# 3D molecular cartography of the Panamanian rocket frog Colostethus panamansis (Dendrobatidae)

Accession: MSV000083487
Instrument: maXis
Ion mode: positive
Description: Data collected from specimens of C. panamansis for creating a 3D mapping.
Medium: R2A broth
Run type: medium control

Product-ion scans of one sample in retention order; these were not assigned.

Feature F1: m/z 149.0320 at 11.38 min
- peak_mz 98.041 relInt 9
- peak_mz 109.026 relInt 5
- peak_mz 121.029 relInt 100
- peak_mz 122.031 relInt 13
- peak_mz 123.032 relInt 5
- peak_mz 131.059 relInt 4
- peak_mz 147.089 relInt 7

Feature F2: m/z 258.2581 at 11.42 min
- peak_mz 155.070 relInt 8
- peak_mz 167.073 relInt 9
- peak_mz 212.241 relInt 17
- peak_mz 213.239 relInt 11
- peak_mz 225.044 relInt 10
- peak_mz 230.246 relInt 100
- peak_mz 231.246 relInt 14
- peak_mz 240.235 relInt 70
- peak_mz 241.234 relInt 14
- peak_mz 252.119 relInt 5

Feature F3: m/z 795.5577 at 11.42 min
- peak_mz 104.126 relInt 59
- peak_mz 227.201 relInt 67
- peak_mz 255.148 relInt 76
- peak_mz 317.175 relInt 58
- peak_mz 323.264 relInt 100
- peak_mz 422.193 relInt 62
- peak_mz 443.238 relInt 89
- peak_mz 705.348 relInt 60
- peak_mz 739.504 relInt 67
- peak_mz 793.450 relInt 55

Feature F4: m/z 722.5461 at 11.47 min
- peak_mz 133.085 relInt 50
- peak_mz 165.090 relInt 23
- peak_mz 177.113 relInt 32
- peak_mz 247.205 relInt 72
- peak_mz 291.231 relInt 100
- peak_mz 292.234 relInt 15
- peak_mz 335.258 relInt 13
- peak_mz 443.241 relInt 15
- peak_mz 705.482 relInt 22
- peak_mz 720.395 relInt 19

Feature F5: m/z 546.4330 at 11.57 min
- peak_mz 121.065 relInt 76
- peak_mz 133.086 relInt 42
- peak_mz 147.082 relInt 16
- peak_mz 163.112 relInt 20
- peak_mz 165.091 relInt 38
- peak_mz 177.123 relInt 17
- peak_mz 247.206 relInt 100
- peak_mz 248.209 relInt 27
- peak_mz 291.233 relInt 100
- peak_mz 530.375 relInt 17

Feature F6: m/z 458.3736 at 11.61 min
- peak_mz 119.085 relInt 9
- peak_mz 121.062 relInt 19
- peak_mz 133.085 relInt 11
- peak_mz 163.117 relInt 8
- peak_mz 247.204 relInt 19
- peak_mz 291.230 relInt 17
- peak_mz 293.173 relInt 10
- peak_mz 315.176 relInt 10
- peak_mz 455.279 relInt 75
- peak_mz 456.280 relInt 100

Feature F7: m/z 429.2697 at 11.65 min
- peak_mz 137.073 relInt 4
- peak_mz 179.101 relInt 3
- peak_mz 249.165 relInt 5
- peak_mz 257.096 relInt 3
- peak_mz 275.110 relInt 100
- peak_mz 276.115 relInt 14
- peak_mz 327.211 relInt 4
- peak_mz 371.241 relInt 23
- peak_mz 382.231 relInt 4
- peak_mz 427.300 relInt 7

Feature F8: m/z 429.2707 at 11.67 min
- peak_mz 137.072 relInt 6
- peak_mz 171.063 relInt 4
- peak_mz 213.104 relInt 5
- peak_mz 249.160 relInt 6
- peak_mz 275.111 relInt 100
- peak_mz 276.114 relInt 6
- peak_mz 338.226 relInt 4
- peak_mz 371.242 relInt 29
- peak_mz 382.233 relInt 6
- peak_mz 387.198 relInt 8

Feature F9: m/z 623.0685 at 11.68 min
- peak_mz 393.972 relInt 21
- peak_mz 413.975 relInt 11
- peak_mz 415.969 relInt 16
- peak_mz 455.988 relInt 12
- peak_mz 475.994 relInt 22
- peak_mz 477.987 relInt 42
- peak_mz 540.005 relInt 100
- peak_mz 541.010 relInt 18
- peak_mz 558.015 relInt 29
- peak_mz 620.438 relInt 10

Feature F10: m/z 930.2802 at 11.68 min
- peak_mz 299.063 relInt 63
- peak_mz 355.069 relInt 93
- peak_mz 356.071 relInt 85
- peak_mz 357.070 relInt 100
- peak_mz 358.068 relInt 42
- peak_mz 371.102 relInt 53
- peak_mz 372.102 relInt 37
- peak_mz 373.098 relInt 46
- peak_mz 430.089 relInt 38
- peak_mz 431.087 relInt 49

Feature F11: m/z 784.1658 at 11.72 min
- peak_mz 139.072 relInt 60
- peak_mz 169.089 relInt 100
- peak_mz 229.102 relInt 73
- peak_mz 286.163 relInt 68
- peak_mz 325.277 relInt 58
- peak_mz 554.013 relInt 48
- peak_mz 781.445 relInt 54
- peak_mz 781.487 relInt 52
- peak_mz 782.490 relInt 100
- peak_mz 782.543 relInt 47

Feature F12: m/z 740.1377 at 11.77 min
- peak_mz 242.134 relInt 12
- peak_mz 325.234 relInt 6
- peak_mz 337.104 relInt 13
- peak_mz 393.157 relInt 5
- peak_mz 403.185 relInt 5
- peak_mz 427.247 relInt 5
- peak_mz 441.216 relInt 5
- peak_mz 444.197 relInt 5
- peak_mz 737.503 relInt 100
- peak_mz 738.508 relInt 62

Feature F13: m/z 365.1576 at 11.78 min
- peak_mz 97.066 relInt 7
- peak_mz 134.103 relInt 8
- peak_mz 153.070 relInt 7
- peak_mz 221.155 relInt 7
- peak_mz 233.043 relInt 14
- peak_mz 251.049 relInt 100
- peak_mz 252.052 relInt 18
- peak_mz 257.229 relInt 7
- peak_mz 305.263 relInt 8
- peak_mz 363.249 relInt 15

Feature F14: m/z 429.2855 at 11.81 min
- peak_mz 169.121 relInt 15
- peak_mz 171.008 relInt 24
- peak_mz 189.017 relInt 74
- peak_mz 298.164 relInt 21
- peak_mz 301.138 relInt 72
- peak_mz 315.119 relInt 30
- peak_mz 317.138 relInt 100
- peak_mz 318.139 relInt 21
- peak_mz 427.247 relInt 36
- peak_mz 427.282 relInt 12

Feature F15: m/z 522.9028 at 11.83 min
- peak_mz 117.091 relInt 33
- peak_mz 149.021 relInt 19
- peak_mz 227.199 relInt 45
- peak_mz 233.175 relInt 37
- peak_mz 327.202 relInt 20
- peak_mz 331.207 relInt 33
- peak_mz 389.251 relInt 31
- peak_mz 447.288 relInt 32
- peak_mz 505.332 relInt 19
- peak_mz 521.347 relInt 100

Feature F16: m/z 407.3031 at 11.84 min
- peak_mz 109.104 relInt 6
- peak_mz 121.030 relInt 5
- peak_mz 127.113 relInt 14
- peak_mz 149.023 relInt 100
- peak_mz 150.027 relInt 13
- peak_mz 153.001 relInt 3
- peak_mz 155.018 relInt 5
- peak_mz 167.035 relInt 5
- peak_mz 171.013 relInt 8
- peak_mz 405.263 relInt 5

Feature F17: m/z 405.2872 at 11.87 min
- peak_mz 109.101 relInt 21
- peak_mz 127.105 relInt 8
- peak_mz 141.056 relInt 12
- peak_mz 149.024 relInt 100
- peak_mz 150.028 relInt 18
- peak_mz 155.019 relInt 13
- peak_mz 171.013 relInt 31
- peak_mz 224.138 relInt 8
- peak_mz 292.156 relInt 9
- peak_mz 344.260 relInt 15

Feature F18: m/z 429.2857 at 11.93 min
- peak_mz 169.120 relInt 8
- peak_mz 189.015 relInt 60
- peak_mz 298.167 relInt 7
- peak_mz 301.142 relInt 100
- peak_mz 302.144 relInt 20
- peak_mz 315.117 relInt 9
- peak_mz 317.134 relInt 31
- peak_mz 318.138 relInt 9
- peak_mz 319.157 relInt 9
- peak_mz 427.245 relInt 32

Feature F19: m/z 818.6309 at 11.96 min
- peak_mz 133.086 relInt 5
- peak_mz 177.111 relInt 4
- peak_mz 255.232 relInt 100
- peak_mz 256.234 relInt 21
- peak_mz 427.250 relInt 4
- peak_mz 504.331 relInt 3
- peak_mz 801.546 relInt 2

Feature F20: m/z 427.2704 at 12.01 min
- peak_mz 149.024 relInt 26
- peak_mz 167.106 relInt 18
- peak_mz 189.016 relInt 21
- peak_mz 190.022 relInt 3
- peak_mz 301.142 relInt 30
- peak_mz 302.139 relInt 9
- peak_mz 315.121 relInt 64
- peak_mz 316.122 relInt 9
- peak_mz 317.135 relInt 6
- peak_mz 425.288 relInt 100

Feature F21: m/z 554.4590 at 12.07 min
- peak_mz 223.064 relInt 40
- peak_mz 224.063 relInt 8
- peak_mz 225.042 relInt 30
- peak_mz 255.232 relInt 100
- peak_mz 256.235 relInt 21
- peak_mz 285.012 relInt 21
- peak_mz 299.062 relInt 31
- peak_mz 300.061 relInt 11
- peak_mz 355.071 relInt 34
- peak_mz 356.073 relInt 11

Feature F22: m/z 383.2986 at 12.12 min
- peak_mz 112.072 relInt 13
- peak_mz 126.091 relInt 12
- peak_mz 233.119 relInt 14
- peak_mz 234.114 relInt 25
- peak_mz 236.123 relInt 12
- peak_mz 291.168 relInt 42
- peak_mz 292.181 relInt 12
- peak_mz 336.231 relInt 73
- peak_mz 381.131 relInt 65
- peak_mz 381.285 relInt 100

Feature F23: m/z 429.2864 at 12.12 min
- peak_mz 149.128 relInt 4
- peak_mz 154.001 relInt 4
- peak_mz 181.084 relInt 5
- peak_mz 189.015 relInt 19
- peak_mz 299.166 relInt 5
- peak_mz 301.142 relInt 16
- peak_mz 315.124 relInt 5
- peak_mz 317.136 relInt 18
- peak_mz 427.246 relInt 13
- peak_mz 427.303 relInt 100

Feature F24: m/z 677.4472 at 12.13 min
- peak_mz 227.199 relInt 29
- peak_mz 228.201 relInt 29
- peak_mz 337.105 relInt 100
- peak_mz 365.139 relInt 81
- peak_mz 366.139 relInt 31
- peak_mz 399.218 relInt 44
- peak_mz 495.266 relInt 42
- peak_mz 619.403 relInt 37
- peak_mz 675.414 relInt 27
- peak_mz 675.458 relInt 32

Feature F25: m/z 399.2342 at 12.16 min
- peak_mz 95.040 relInt 11
- peak_mz 100.077 relInt 11
- peak_mz 150.090 relInt 14
- peak_mz 152.067 relInt 18
- peak_mz 156.137 relInt 64
- peak_mz 210.091 relInt 34
- peak_mz 243.073 relInt 100
- peak_mz 244.081 relInt 22
- peak_mz 261.086 relInt 11
- peak_mz 300.141 relInt 20

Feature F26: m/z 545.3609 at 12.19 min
- peak_mz 227.202 relInt 6
- peak_mz 228.202 relInt 7
- peak_mz 229.204 relInt 5
- peak_mz 305.158 relInt 5
- peak_mz 319.138 relInt 6
- peak_mz 345.152 relInt 7
- peak_mz 363.161 relInt 86
- peak_mz 364.166 relInt 9
- peak_mz 487.323 relInt 100
- peak_mz 488.326 relInt 22

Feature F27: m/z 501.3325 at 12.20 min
- peak_mz 228.201 relInt 3
- peak_mz 275.111 relInt 2
- peak_mz 301.127 relInt 4
- peak_mz 319.136 relInt 100
- peak_mz 320.140 relInt 15
- peak_mz 443.297 relInt 39
- peak_mz 444.302 relInt 8

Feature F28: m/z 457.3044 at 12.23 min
- peak_mz 217.105 relInt 2
- peak_mz 257.096 relInt 3
- peak_mz 275.110 relInt 100
- peak_mz 276.114 relInt 10
- peak_mz 399.272 relInt 31
- peak_mz 400.273 relInt 6
- peak_mz 455.295 relInt 3

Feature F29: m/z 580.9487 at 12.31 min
- peak_mz 108.086 relInt 63
- peak_mz 117.091 relInt 63
- peak_mz 171.140 relInt 44
- peak_mz 175.135 relInt 64
- peak_mz 227.197 relInt 56
- peak_mz 233.173 relInt 45
- peak_mz 389.248 relInt 100
- peak_mz 390.251 relInt 53
- peak_mz 447.292 relInt 63
- peak_mz 505.329 relInt 77

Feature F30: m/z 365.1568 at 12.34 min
- peak_mz 117.014 relInt 3
- peak_mz 149.063 relInt 2
- peak_mz 177.094 relInt 5
- peak_mz 179.078 relInt 3
- peak_mz 227.163 relInt 2
- peak_mz 227.201 relInt 100
- peak_mz 228.204 relInt 13
- peak_mz 245.223 relInt 3
- peak_mz 301.176 relInt 2
- peak_mz 303.296 relInt 3

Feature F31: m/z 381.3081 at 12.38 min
- peak_mz 206.118 relInt 36
- peak_mz 218.160 relInt 16
- peak_mz 234.110 relInt 56
- peak_mz 250.142 relInt 23
- peak_mz 263.136 relInt 47
- peak_mz 279.171 relInt 28
- peak_mz 291.169 relInt 100
- peak_mz 306.216 relInt 17
- peak_mz 336.225 relInt 49
- peak_mz 337.234 relInt 33

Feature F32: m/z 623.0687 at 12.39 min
- peak_mz 288.933 relInt 9
- peak_mz 331.948 relInt 10
- peak_mz 393.970 relInt 18
- peak_mz 415.972 relInt 16
- peak_mz 455.987 relInt 22
- peak_mz 475.992 relInt 20
- peak_mz 477.991 relInt 39
- peak_mz 479.002 relInt 9
- peak_mz 540.006 relInt 100
- peak_mz 558.021 relInt 28

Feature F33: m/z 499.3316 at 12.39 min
- peak_mz 133.087 relInt 35
- peak_mz 173.136 relInt 23
- peak_mz 181.058 relInt 25
- peak_mz 181.079 relInt 30
- peak_mz 211.031 relInt 66
- peak_mz 227.203 relInt 57
- peak_mz 319.133 relInt 100
- peak_mz 443.299 relInt 30
- peak_mz 451.266 relInt 26
- peak_mz 497.338 relInt 59

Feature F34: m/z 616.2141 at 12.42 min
- peak_mz 167.057 relInt 42
- peak_mz 239.094 relInt 43
- peak_mz 241.094 relInt 39
- peak_mz 287.007 relInt 43
- peak_mz 300.062 relInt 35
- peak_mz 301.062 relInt 59
- peak_mz 356.070 relInt 45
- peak_mz 357.069 relInt 100
- peak_mz 358.068 relInt 85
- peak_mz 359.067 relInt 36

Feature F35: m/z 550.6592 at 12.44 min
- peak_mz 167.068 relInt 35
- peak_mz 185.081 relInt 46
- peak_mz 258.150 relInt 56
- peak_mz 276.161 relInt 71
- peak_mz 282.284 relInt 33
- peak_mz 298.346 relInt 79
- peak_mz 336.183 relInt 35
- peak_mz 439.226 relInt 81
- peak_mz 491.335 relInt 35
- peak_mz 548.361 relInt 100

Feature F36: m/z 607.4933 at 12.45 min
- peak_mz 167.056 relInt 14
- peak_mz 221.085 relInt 5
- peak_mz 239.094 relInt 29
- peak_mz 285.009 relInt 15
- peak_mz 299.062 relInt 30
- peak_mz 355.069 relInt 100
- peak_mz 356.069 relInt 18
- peak_mz 373.079 relInt 9
- peak_mz 415.036 relInt 14
- peak_mz 418.995 relInt 11

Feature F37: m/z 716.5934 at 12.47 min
- peak_mz 133.086 relInt 100
- peak_mz 177.112 relInt 46
- peak_mz 221.140 relInt 14
- peak_mz 284.275 relInt 14
- peak_mz 285.281 relInt 15
- peak_mz 327.197 relInt 19
- peak_mz 654.477 relInt 14
- peak_mz 699.518 relInt 30
- peak_mz 700.519 relInt 13
- peak_mz 714.443 relInt 22

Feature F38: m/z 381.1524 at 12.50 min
- peak_mz 178.088 relInt 30
- peak_mz 180.104 relInt 19
- peak_mz 225.154 relInt 21
- peak_mz 234.113 relInt 65
- peak_mz 236.125 relInt 31
- peak_mz 279.172 relInt 36
- peak_mz 291.171 relInt 100
- peak_mz 292.173 relInt 42
- peak_mz 336.224 relInt 98
- peak_mz 337.237 relInt 28

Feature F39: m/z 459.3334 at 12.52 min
- peak_mz 197.079 relInt 3
- peak_mz 275.114 relInt 3
- peak_mz 457.279 relInt 8
- peak_mz 457.349 relInt 100

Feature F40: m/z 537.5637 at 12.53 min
- peak_mz 133.081 relInt 5
- peak_mz 177.113 relInt 5
- peak_mz 227.200 relInt 5
- peak_mz 281.296 relInt 12
- peak_mz 282.280 relInt 100
- peak_mz 283.278 relInt 18
- peak_mz 284.288 relInt 4
- peak_mz 299.306 relInt 20
- peak_mz 300.304 relInt 4
- peak_mz 523.415 relInt 5

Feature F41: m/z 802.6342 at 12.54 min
- peak_mz 133.085 relInt 2
- peak_mz 177.109 relInt 2
- peak_mz 283.264 relInt 100
- peak_mz 284.268 relInt 21
- peak_mz 285.268 relInt 3
- peak_mz 785.570 relInt 3

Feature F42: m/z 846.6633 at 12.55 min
- peak_mz 133.087 relInt 5
- peak_mz 177.111 relInt 3
- peak_mz 283.263 relInt 100
- peak_mz 284.265 relInt 19
- peak_mz 285.270 relInt 2
- peak_mz 355.069 relInt 2
- peak_mz 356.069 relInt 2
- peak_mz 829.582 relInt 3

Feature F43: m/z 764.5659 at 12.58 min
- peak_mz 283.264 relInt 91
- peak_mz 284.270 relInt 100
- peak_mz 285.269 relInt 62

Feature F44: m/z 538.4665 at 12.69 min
- peak_mz 227.197 relInt 3
- peak_mz 256.265 relInt 16
- peak_mz 281.293 relInt 11
- peak_mz 282.278 relInt 100
- peak_mz 283.173 relInt 3
- peak_mz 283.263 relInt 92
- peak_mz 284.268 relInt 16
- peak_mz 299.303 relInt 10
- peak_mz 300.300 relInt 2
- peak_mz 300.323 relInt 2

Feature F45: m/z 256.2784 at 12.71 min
- peak_mz 102.088 relInt 29
- peak_mz 111.045 relInt 15
- peak_mz 111.081 relInt 16
- peak_mz 139.115 relInt 33
- peak_mz 154.084 relInt 13
- peak_mz 186.127 relInt 16
- peak_mz 186.189 relInt 16
- peak_mz 210.110 relInt 17
- peak_mz 211.159 relInt 13
- peak_mz 212.127 relInt 100

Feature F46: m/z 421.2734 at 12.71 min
- peak_mz 167.144 relInt 8
- peak_mz 177.112 relInt 8
- peak_mz 196.997 relInt 100
- peak_mz 200.955 relInt 8
- peak_mz 215.001 relInt 8
- peak_mz 248.064 relInt 7
- peak_mz 309.120 relInt 23
- peak_mz 365.136 relInt 13
- peak_mz 376.228 relInt 8
- peak_mz 381.291 relInt 10

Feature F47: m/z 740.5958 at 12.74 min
- peak_mz 171.138 relInt 94
- peak_mz 172.139 relInt 6
- peak_mz 227.200 relInt 100
- peak_mz 228.204 relInt 16
- peak_mz 229.201 relInt 2
- peak_mz 309.287 relInt 3
- peak_mz 365.130 relInt 3

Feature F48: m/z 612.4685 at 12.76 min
- peak_mz 103.038 relInt 4
- peak_mz 167.055 relInt 5
- peak_mz 239.096 relInt 7
- peak_mz 255.231 relInt 100
- peak_mz 256.235 relInt 20
- peak_mz 285.009 relInt 7
- peak_mz 299.061 relInt 10
- peak_mz 300.060 relInt 4
- peak_mz 355.071 relInt 20
- peak_mz 356.069 relInt 4

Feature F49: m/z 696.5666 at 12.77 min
- peak_mz 171.137 relInt 92
- peak_mz 172.140 relInt 5
- peak_mz 227.201 relInt 100
- peak_mz 228.204 relInt 21
- peak_mz 229.205 relInt 4
- peak_mz 255.228 relInt 2
- peak_mz 309.281 relInt 6
- peak_mz 337.104 relInt 3
- peak_mz 639.380 relInt 4

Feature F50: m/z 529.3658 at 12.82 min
- peak_mz 255.234 relInt 4
- peak_mz 256.237 relInt 4
- peak_mz 261.130 relInt 3
- peak_mz 301.122 relInt 5
- peak_mz 319.137 relInt 100
- peak_mz 320.143 relInt 9
- peak_mz 321.149 relInt 3
- peak_mz 471.330 relInt 40
- peak_mz 472.334 relInt 10

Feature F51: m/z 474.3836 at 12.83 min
- peak_mz 165.094 relInt 51
- peak_mz 279.118 relInt 65
- peak_mz 360.215 relInt 69
- peak_mz 362.223 relInt 92
- peak_mz 363.232 relInt 88
- peak_mz 414.263 relInt 56
- peak_mz 471.307 relInt 52
- peak_mz 471.355 relInt 60
- peak_mz 472.339 relInt 100
- peak_mz 472.367 relInt 97

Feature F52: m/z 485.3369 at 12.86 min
- peak_mz 257.100 relInt 4
- peak_mz 258.247 relInt 2
- peak_mz 275.110 relInt 100
- peak_mz 276.115 relInt 14
- peak_mz 427.299 relInt 29
- peak_mz 428.307 relInt 8

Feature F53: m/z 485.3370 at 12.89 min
- peak_mz 275.110 relInt 100
- peak_mz 276.113 relInt 13
- peak_mz 427.303 relInt 23
- peak_mz 428.305 relInt 6

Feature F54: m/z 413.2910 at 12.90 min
- peak_mz 189.015 relInt 13
- peak_mz 191.051 relInt 13
- peak_mz 223.093 relInt 11
- peak_mz 265.103 relInt 11
- peak_mz 301.141 relInt 100
- peak_mz 302.143 relInt 56
- peak_mz 333.156 relInt 13
- peak_mz 369.277 relInt 16
- peak_mz 410.373 relInt 12
- peak_mz 411.301 relInt 17

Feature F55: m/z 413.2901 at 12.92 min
- peak_mz 95.088 relInt 4
- peak_mz 99.049 relInt 3
- peak_mz 171.005 relInt 9
- peak_mz 189.015 relInt 36
- peak_mz 249.024 relInt 3
- peak_mz 301.140 relInt 100
- peak_mz 302.148 relInt 14
- peak_mz 303.143 relInt 4
- peak_mz 319.153 relInt 5
- peak_mz 411.302 relInt 4

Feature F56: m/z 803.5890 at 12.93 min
- peak_mz 189.015 relInt 2
- peak_mz 301.141 relInt 12
- peak_mz 302.146 relInt 3
- peak_mz 413.267 relInt 100
- peak_mz 414.272 relInt 24
- peak_mz 415.272 relInt 3

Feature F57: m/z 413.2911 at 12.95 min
- peak_mz 171.007 relInt 7
- peak_mz 189.016 relInt 39
- peak_mz 190.022 relInt 2
- peak_mz 301.142 relInt 100
- peak_mz 302.144 relInt 15

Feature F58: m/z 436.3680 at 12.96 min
- peak_mz 121.031 relInt 4
- peak_mz 149.023 relInt 64
- peak_mz 150.026 relInt 8
- peak_mz 167.035 relInt 5
- peak_mz 219.143 relInt 2
- peak_mz 255.031 relInt 3
- peak_mz 255.232 relInt 100
- peak_mz 256.234 relInt 27
- peak_mz 415.274 relInt 2

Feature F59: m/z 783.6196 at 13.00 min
- peak_mz 227.200 relInt 3
- peak_mz 282.177 relInt 2
- peak_mz 301.140 relInt 6
- peak_mz 393.297 relInt 100
- peak_mz 394.299 relInt 14
- peak_mz 395.304 relInt 2
- peak_mz 413.263 relInt 59
- peak_mz 414.267 relInt 13
- peak_mz 415.272 relInt 3
- peak_mz 781.632 relInt 2

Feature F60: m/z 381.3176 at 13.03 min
- peak_mz 112.081 relInt 35
- peak_mz 166.090 relInt 16
- peak_mz 225.157 relInt 17
- peak_mz 234.115 relInt 42
- peak_mz 235.113 relInt 25
- peak_mz 242.284 relInt 15
- peak_mz 279.172 relInt 37
- peak_mz 291.171 relInt 78
- peak_mz 308.191 relInt 33
- peak_mz 336.228 relInt 100

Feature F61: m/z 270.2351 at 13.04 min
- peak_mz 98.061 relInt 14
- peak_mz 112.075 relInt 5
- peak_mz 126.088 relInt 7
- peak_mz 140.105 relInt 24
- peak_mz 167.115 relInt 17
- peak_mz 168.101 relInt 31
- peak_mz 169.092 relInt 7
- peak_mz 207.146 relInt 10
- peak_mz 225.159 relInt 100
- peak_mz 226.159 relInt 21

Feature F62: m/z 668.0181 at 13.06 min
- peak_mz 117.091 relInt 59
- peak_mz 157.122 relInt 45
- peak_mz 175.132 relInt 100
- peak_mz 204.158 relInt 34
- peak_mz 233.176 relInt 75
- peak_mz 283.267 relInt 36
- peak_mz 389.247 relInt 81
- peak_mz 447.293 relInt 74
- peak_mz 505.335 relInt 42
- peak_mz 621.417 relInt 32

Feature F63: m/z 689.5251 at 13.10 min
- peak_mz 253.099 relInt 60
- peak_mz 308.148 relInt 75
- peak_mz 337.108 relInt 40
- peak_mz 365.143 relInt 45
- peak_mz 375.218 relInt 57
- peak_mz 576.354 relInt 89
- peak_mz 628.459 relInt 63
- peak_mz 686.446 relInt 100
- peak_mz 687.434 relInt 90
- peak_mz 687.465 relInt 75

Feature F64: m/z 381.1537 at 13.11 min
- peak_mz 121.063 relInt 28
- peak_mz 129.109 relInt 18
- peak_mz 166.087 relInt 17
- peak_mz 207.124 relInt 19
- peak_mz 234.113 relInt 70
- peak_mz 263.138 relInt 29
- peak_mz 279.164 relInt 16
- peak_mz 291.171 relInt 34
- peak_mz 292.186 relInt 21
- peak_mz 336.228 relInt 100

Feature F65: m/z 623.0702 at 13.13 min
- peak_mz 269.945 relInt 15
- peak_mz 283.265 relInt 18
- peak_mz 289.967 relInt 16
- peak_mz 393.974 relInt 22
- peak_mz 455.981 relInt 15
- peak_mz 475.994 relInt 24
- peak_mz 477.993 relInt 20
- peak_mz 540.001 relInt 100
- peak_mz 558.020 relInt 40
- peak_mz 621.421 relInt 17

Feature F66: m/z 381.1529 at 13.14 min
- peak_mz 112.076 relInt 57
- peak_mz 126.093 relInt 28
- peak_mz 180.099 relInt 32
- peak_mz 206.118 relInt 37
- peak_mz 234.114 relInt 38
- peak_mz 279.170 relInt 22
- peak_mz 291.172 relInt 98
- peak_mz 292.172 relInt 22
- peak_mz 336.229 relInt 100
- peak_mz 343.222 relInt 24

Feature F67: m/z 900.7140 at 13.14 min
- peak_mz 199.169 relInt 69
- peak_mz 200.173 relInt 14
- peak_mz 225.189 relInt 3
- peak_mz 227.200 relInt 100
- peak_mz 228.205 relInt 16
- peak_mz 243.196 relInt 5
- peak_mz 271.229 relInt 4
- peak_mz 315.251 relInt 3
- peak_mz 331.251 relInt 3
- peak_mz 735.144 relInt 2

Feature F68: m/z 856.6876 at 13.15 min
- peak_mz 199.168 relInt 100
- peak_mz 200.174 relInt 10
- peak_mz 227.200 relInt 93
- peak_mz 228.204 relInt 17
- peak_mz 243.192 relInt 3

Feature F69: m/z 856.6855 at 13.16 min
- peak_mz 199.169 relInt 96
- peak_mz 200.174 relInt 14
- peak_mz 201.176 relInt 2
- peak_mz 227.200 relInt 100
- peak_mz 228.205 relInt 20
- peak_mz 229.205 relInt 3
- peak_mz 243.191 relInt 3
- peak_mz 271.228 relInt 2
- peak_mz 311.292 relInt 4

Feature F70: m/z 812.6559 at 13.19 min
- peak_mz 133.086 relInt 2
- peak_mz 199.169 relInt 80
- peak_mz 200.173 relInt 15
- peak_mz 227.201 relInt 100
- peak_mz 228.202 relInt 13
- peak_mz 243.195 relInt 3
- peak_mz 271.224 relInt 2
- peak_mz 311.292 relInt 6

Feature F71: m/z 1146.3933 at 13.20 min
- peak_mz 299.059 relInt 35
- peak_mz 355.071 relInt 100
- peak_mz 356.070 relInt 31
- peak_mz 359.027 relInt 26
- peak_mz 371.102 relInt 74
- peak_mz 372.100 relInt 20
- peak_mz 429.090 relInt 43
- peak_mz 430.087 relInt 17
- peak_mz 431.084 relInt 15
- peak_mz 445.122 relInt 38

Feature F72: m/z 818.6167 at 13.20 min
- peak_mz 199.170 relInt 13
- peak_mz 200.169 relInt 13
- peak_mz 201.174 relInt 8
- peak_mz 227.199 relInt 23
- peak_mz 311.294 relInt 100
- peak_mz 312.296 relInt 33
- peak_mz 355.076 relInt 11
- peak_mz 355.334 relInt 5
- peak_mz 443.379 relInt 5
- peak_mz 816.587 relInt 9

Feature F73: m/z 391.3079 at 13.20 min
- peak_mz 121.029 relInt 8
- peak_mz 149.024 relInt 100
- peak_mz 150.027 relInt 19
- peak_mz 164.067 relInt 6
- peak_mz 167.029 relInt 9
- peak_mz 202.100 relInt 6
- peak_mz 333.264 relInt 7
- peak_mz 337.091 relInt 6
- peak_mz 389.248 relInt 13
- peak_mz 389.286 relInt 6

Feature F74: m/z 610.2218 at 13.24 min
- peak_mz 167.054 relInt 8
- peak_mz 239.094 relInt 21
- peak_mz 285.008 relInt 8
- peak_mz 299.061 relInt 23
- peak_mz 311.294 relInt 100
- peak_mz 312.296 relInt 20
- peak_mz 355.069 relInt 28
- peak_mz 356.071 relInt 11
- peak_mz 357.059 relInt 8
- peak_mz 418.999 relInt 8

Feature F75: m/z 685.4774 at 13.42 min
- peak_mz 103.039 relInt 5
- peak_mz 283.262 relInt 100
- peak_mz 284.266 relInt 19
- peak_mz 496.267 relInt 2
- peak_mz 552.334 relInt 3
- peak_mz 609.398 relInt 2

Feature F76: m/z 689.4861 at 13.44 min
- peak_mz 283.263 relInt 13
- peak_mz 284.271 relInt 11
- peak_mz 285.267 relInt 7
- peak_mz 451.214 relInt 3
- peak_mz 631.434 relInt 19
- peak_mz 632.445 relInt 10
- peak_mz 685.438 relInt 13
- peak_mz 686.368 relInt 4
- peak_mz 686.442 relInt 100
- peak_mz 687.439 relInt 36

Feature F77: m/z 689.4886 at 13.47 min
- peak_mz 209.075 relInt 4
- peak_mz 251.127 relInt 4
- peak_mz 283.264 relInt 9
- peak_mz 284.269 relInt 21
- peak_mz 451.215 relInt 4
- peak_mz 631.437 relInt 10
- peak_mz 632.440 relInt 7
- peak_mz 685.433 relInt 16
- peak_mz 686.437 relInt 100
- peak_mz 687.444 relInt 29

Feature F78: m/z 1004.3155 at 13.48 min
- peak_mz 299.061 relInt 43
- peak_mz 355.069 relInt 100
- peak_mz 356.070 relInt 63
- peak_mz 357.069 relInt 73
- peak_mz 359.028 relInt 36
- peak_mz 361.026 relInt 32
- peak_mz 371.101 relInt 43
- peak_mz 372.103 relInt 31
- peak_mz 373.098 relInt 36
- peak_mz 431.085 relInt 32

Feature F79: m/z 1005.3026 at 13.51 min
- peak_mz 299.063 relInt 48
- peak_mz 355.071 relInt 100
- peak_mz 356.072 relInt 63
- peak_mz 357.069 relInt 92
- peak_mz 358.069 relInt 44
- peak_mz 361.026 relInt 53
- peak_mz 371.104 relInt 39
- peak_mz 373.098 relInt 63
- peak_mz 431.088 relInt 58
- peak_mz 1003.239 relInt 71

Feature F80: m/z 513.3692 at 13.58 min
- peak_mz 137.063 relInt 5
- peak_mz 209.078 relInt 5
- peak_mz 257.092 relInt 6
- peak_mz 275.111 relInt 92
- peak_mz 276.113 relInt 18
- peak_mz 277.109 relInt 6
- peak_mz 455.333 relInt 36
- peak_mz 456.333 relInt 6
- peak_mz 511.398 relInt 100
- peak_mz 511.545 relInt 5

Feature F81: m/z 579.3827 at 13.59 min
- peak_mz 175.037 relInt 40
- peak_mz 196.070 relInt 31
- peak_mz 209.077 relInt 41
- peak_mz 256.826 relInt 32
- peak_mz 275.164 relInt 39
- peak_mz 283.268 relInt 100
- peak_mz 301.130 relInt 76
- peak_mz 309.269 relInt 40
- peak_mz 377.150 relInt 32
- peak_mz 441.285 relInt 32

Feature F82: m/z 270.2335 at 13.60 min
- peak_mz 98.058 relInt 9
- peak_mz 140.109 relInt 22
- peak_mz 150.091 relInt 8
- peak_mz 167.116 relInt 17
- peak_mz 168.100 relInt 35
- peak_mz 169.105 relInt 8
- peak_mz 179.119 relInt 9
- peak_mz 207.149 relInt 30
- peak_mz 225.160 relInt 100
- peak_mz 226.145 relInt 31

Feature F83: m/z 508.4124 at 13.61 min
- peak_mz 227.201 relInt 13
- peak_mz 283.264 relInt 100
- peak_mz 284.266 relInt 15

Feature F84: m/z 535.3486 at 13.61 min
- peak_mz 119.003 relInt 21
- peak_mz 193.082 relInt 23
- peak_mz 218.061 relInt 24
- peak_mz 257.099 relInt 55
- peak_mz 261.117 relInt 21
- peak_mz 282.282 relInt 100
- peak_mz 319.220 relInt 26
- peak_mz 377.301 relInt 24
- peak_mz 421.277 relInt 21
- peak_mz 445.208 relInt 30

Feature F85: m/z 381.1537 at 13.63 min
- peak_mz 112.075 relInt 36
- peak_mz 126.096 relInt 27
- peak_mz 180.106 relInt 21
- peak_mz 188.112 relInt 23
- peak_mz 234.113 relInt 63
- peak_mz 250.144 relInt 24
- peak_mz 262.174 relInt 23
- peak_mz 291.173 relInt 67
- peak_mz 336.229 relInt 100
- peak_mz 347.124 relInt 21

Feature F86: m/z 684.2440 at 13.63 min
- peak_mz 167.056 relInt 48
- peak_mz 225.044 relInt 34
- peak_mz 239.095 relInt 58
- peak_mz 299.061 relInt 36
- peak_mz 341.017 relInt 25
- peak_mz 355.068 relInt 64
- peak_mz 359.028 relInt 100
- peak_mz 360.032 relInt 24
- peak_mz 429.090 relInt 51
- peak_mz 430.090 relInt 20

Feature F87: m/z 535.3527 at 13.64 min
- peak_mz 137.081 relInt 34
- peak_mz 196.076 relInt 33
- peak_mz 211.080 relInt 35
- peak_mz 219.035 relInt 24
- peak_mz 254.102 relInt 37
- peak_mz 257.099 relInt 100
- peak_mz 282.280 relInt 55
- peak_mz 297.094 relInt 98
- peak_mz 403.228 relInt 26
- peak_mz 533.341 relInt 29

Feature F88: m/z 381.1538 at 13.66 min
- peak_mz 101.060 relInt 57
- peak_mz 109.065 relInt 48
- peak_mz 234.114 relInt 93
- peak_mz 235.120 relInt 46
- peak_mz 279.166 relInt 80
- peak_mz 291.171 relInt 100
- peak_mz 292.171 relInt 74
- peak_mz 323.152 relInt 73
- peak_mz 336.237 relInt 56
- peak_mz 337.203 relInt 51

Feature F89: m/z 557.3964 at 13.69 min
- peak_mz 196.110 relInt 16
- peak_mz 211.082 relInt 17
- peak_mz 245.143 relInt 16
- peak_mz 309.171 relInt 22
- peak_mz 313.131 relInt 19
- peak_mz 319.136 relInt 100
- peak_mz 441.303 relInt 17
- peak_mz 491.291 relInt 27
- peak_mz 499.363 relInt 17
- peak_mz 555.417 relInt 45

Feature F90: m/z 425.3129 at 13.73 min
- peak_mz 135.120 relInt 84
- peak_mz 162.051 relInt 76
- peak_mz 171.055 relInt 85
- peak_mz 238.116 relInt 94
- peak_mz 309.153 relInt 74
- peak_mz 311.161 relInt 67
- peak_mz 316.133 relInt 65
- peak_mz 383.138 relInt 71
- peak_mz 423.178 relInt 100
- peak_mz 423.310 relInt 82

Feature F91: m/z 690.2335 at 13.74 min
- peak_mz 167.054 relInt 42
- peak_mz 225.042 relInt 38
- peak_mz 239.092 relInt 42
- peak_mz 357.070 relInt 48
- peak_mz 359.030 relInt 57
- peak_mz 360.030 relInt 67
- peak_mz 361.025 relInt 100
- peak_mz 362.027 relInt 56
- peak_mz 431.083 relInt 53
- peak_mz 432.093 relInt 44

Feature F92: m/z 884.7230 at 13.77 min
- peak_mz 159.111 relInt 2
- peak_mz 227.202 relInt 100
- peak_mz 228.203 relInt 19
- peak_mz 271.195 relInt 3
- peak_mz 271.236 relInt 2
- peak_mz 867.665 relInt 2

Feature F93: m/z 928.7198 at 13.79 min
- peak_mz 199.169 relInt 11
- peak_mz 227.146 relInt 14
- peak_mz 227.213 relInt 100
- peak_mz 227.261 relInt 19
- peak_mz 228.188 relInt 16
- peak_mz 228.217 relInt 24
- peak_mz 228.277 relInt 8
- peak_mz 255.185 relInt 11
- peak_mz 255.213 relInt 10
- peak_mz 355.066 relInt 8

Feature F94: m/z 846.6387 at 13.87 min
- peak_mz 97.120 relInt 56
- peak_mz 101.073 relInt 61
- peak_mz 102.074 relInt 56
- peak_mz 200.153 relInt 48
- peak_mz 227.117 relInt 72
- peak_mz 227.187 relInt 100
- peak_mz 228.215 relInt 99
- peak_mz 256.217 relInt 46
- peak_mz 297.282 relInt 50
- peak_mz 355.070 relInt 73

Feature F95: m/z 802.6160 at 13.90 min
- peak_mz 227.204 relInt 100
- peak_mz 228.202 relInt 75
- peak_mz 229.205 relInt 16
- peak_mz 420.328 relInt 15
- peak_mz 685.422 relInt 27
- peak_mz 772.593 relInt 18
- peak_mz 799.430 relInt 19
- peak_mz 799.580 relInt 18
- peak_mz 799.638 relInt 18
- peak_mz 799.727 relInt 17

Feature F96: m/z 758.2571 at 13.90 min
- peak_mz 167.053 relInt 23
- peak_mz 225.046 relInt 22
- peak_mz 239.101 relInt 39
- peak_mz 299.069 relInt 100
- peak_mz 355.076 relInt 38
- peak_mz 359.031 relInt 28
- peak_mz 415.038 relInt 26
- peak_mz 429.099 relInt 37
- peak_mz 503.120 relInt 39
- peak_mz 504.137 relInt 22

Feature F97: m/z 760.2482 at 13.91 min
- peak_mz 167.052 relInt 29
- peak_mz 225.045 relInt 22
- peak_mz 239.088 relInt 22
- peak_mz 299.061 relInt 66
- peak_mz 300.064 relInt 28
- peak_mz 355.074 relInt 25
- peak_mz 359.034 relInt 40
- peak_mz 415.049 relInt 23
- peak_mz 757.561 relInt 100
- peak_mz 758.563 relInt 61

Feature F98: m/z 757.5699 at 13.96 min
- peak_mz 167.056 relInt 22
- peak_mz 225.045 relInt 17
- peak_mz 227.200 relInt 100
- peak_mz 228.203 relInt 74
- peak_mz 239.086 relInt 17
- peak_mz 299.058 relInt 40
- peak_mz 300.052 relInt 16
- peak_mz 355.069 relInt 16
- peak_mz 359.019 relInt 22
- peak_mz 403.238 relInt 11

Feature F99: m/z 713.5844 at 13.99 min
- peak_mz 133.096 relInt 16
- peak_mz 173.152 relInt 18
- peak_mz 189.051 relInt 18
- peak_mz 227.205 relInt 100
- peak_mz 228.196 relInt 50
- peak_mz 229.219 relInt 24
- peak_mz 265.130 relInt 16
- peak_mz 710.519 relInt 17
- peak_mz 711.360 relInt 33
- peak_mz 711.528 relInt 16

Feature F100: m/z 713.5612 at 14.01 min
- peak_mz 227.192 relInt 100
- peak_mz 227.234 relInt 65
- peak_mz 228.175 relInt 62
- peak_mz 228.203 relInt 74
- peak_mz 229.188 relInt 38
- peak_mz 252.044 relInt 29
- peak_mz 429.301 relInt 30
- peak_mz 631.542 relInt 32
- peak_mz 711.329 relInt 28
- peak_mz 711.635 relInt 28
